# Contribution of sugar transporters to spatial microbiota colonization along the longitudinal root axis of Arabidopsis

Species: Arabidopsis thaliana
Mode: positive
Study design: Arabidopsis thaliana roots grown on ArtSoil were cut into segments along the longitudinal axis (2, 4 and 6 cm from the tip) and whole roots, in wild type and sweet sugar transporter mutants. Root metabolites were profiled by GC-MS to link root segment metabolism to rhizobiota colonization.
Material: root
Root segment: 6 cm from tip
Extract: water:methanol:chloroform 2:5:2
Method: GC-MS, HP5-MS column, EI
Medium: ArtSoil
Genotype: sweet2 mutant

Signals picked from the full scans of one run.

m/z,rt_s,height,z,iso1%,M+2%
89.0,307,1.1e4,-,-,-
160.0,307,4.6e3,-,-,-
144.0,307,3.1e3,-,-,-
161.0,307,2.2e3,-,-,-
116.0,308,4.1e3,-,-,-
119.0,308,7.4e3,-,-,-
102.0,308,6.3e3,-,-,-
84.0,308,3.6e3,-,-,-
125.0,308,2.4e3,-,-,-
100.0,308,1.9e4,-,-,-
81.0,308,1.8e4,1,10,11
157.0,308,1.5e4,-,-,-
141.0,308,1.3e4,1,19,-
115.0,308,1.3e4,-,-,-
117.0,308,1.3e4,-,-,-
99.0,308,1.2e4,-,-,-
121.0,308,1.2e4,-,-,-
71.0,308,1.1e4,-,-,-
139.0,308,1.0e4,-,-,-
87.0,308,7.6e3,-,-,-
123.0,308,6.9e3,1,15,-
105.0,308,6.8e3,-,-,-
109.0,308,6.8e3,-,-,-
101.0,308,6.3e3,-,-,-
113.0,308,5.0e3,-,-,-
85.0,308,4.8e3,-,-,-
114.0,308,3.7e3,-,-,-
159.0,308,3.6e3,-,-,-
129.0,308,3.3e3,-,-,-
158.0,308,3.3e3,-,-,-
68.0,308,3.0e3,-,-,-
121.9,308,2.1e3,-,-,-
96.8,309,8.9e3,-,-,-
237.0,309,5.1e3,1,23,18
120.0,309,3.8e3,-,-,-
89.0,311,1.3e4,-,-,-
159.0,311,9.3e3,-,-,-
160.0,311,2.2e3,-,-,-
221.1,312,6.7e3,1,22,-
235.1,312,3.9e3,-,-,-
157.0,313,2.2e3,-,-,-
223.0,314,2.0e3,-,-,-
173.0,315,3.5e3,1,21,-
117.0,315,1.3e4,-,-,-
191.0,315,1.2e4,1,20,13
133.0,315,1.2e4,-,-,-
106.0,315,5.7e3,-,-,-
105.0,316,5.7e3,-,-,-
204.0,318,9.2e3,1,24,15
189.0,318,4.8e3,1,17,-
159.1,319,1.4e4,1,20,8
90.0,319,1.6e4,-,-,-
100.0,319,1.2e4,-,-,-
112.0,319,7.4e3,-,-,-
61.0,319,7.3e3,-,-,-
96.9,319,6.2e3,-,-,-
198.0,319,6.1e3,-,-,-
116.0,319,5.9e3,-,-,-
92.0,319,5.2e3,-,-,-
228.1,319,3.9e3,-,-,-
62.0,319,3.9e3,-,-,-
220.1,320,3.8e3,-,-,-
81.0,321,1.5e4,-,-,-
119.1,321,1.3e4,-,-,-
157.0,321,1.1e4,1,9,-
177.1,321,9.2e3,1,12,-
123.0,321,8.5e3,-,-,-
216.0,321,7.7e3,-,-,-
125.0,321,7.2e3,-,-,-
156.0,321,7.0e3,-,-,-
137.0,321,6.1e3,-,-,-
96.0,321,5.4e3,-,-,-
87.0,321,5.0e3,-,-,-
231.0,321,4.1e3,-,-,-
124.0,321,3.2e3,-,-,-
102.0,321,3.2e3,-,-,-
111.0,321,2.8e3,-,-,-
181.0,322,2.6e3,-,-,-
101.0,323,4.5e3,-,-,-
115.0,323,3.9e3,-,-,-
251.0,324,3.7e3,1,29,19
133.0,324,1.7e4,-,-,-
207.0,324,1.5e4,1,25,15
249.0,324,8.6e3,1,24,-
159.1,324,7.6e3,-,-,-
267.0,324,2.7e3,-,-,-
189.9,324,2.5e3,-,-,-
247.0,324,2.1e3,-,-,-
175.0,324,1.5e4,1,21,28
262.1,324,1.5e4,-,-,-
189.0,324,1.0e4,-,-,-
174.0,324,3.9e3,-,-,-
140.0,324,2.8e3,-,-,-
95.0,324,2.1e3,-,-,-
161.0,324,2.1e3,-,-,-
160.0,324,9.3e3,-,-,-
85.0,324,2.2e3,-,-,-
99.0,327,2.6e3,-,-,-
132.0,328,9.3e3,-,-,-
173.1,328,2.9e3,1,16,-
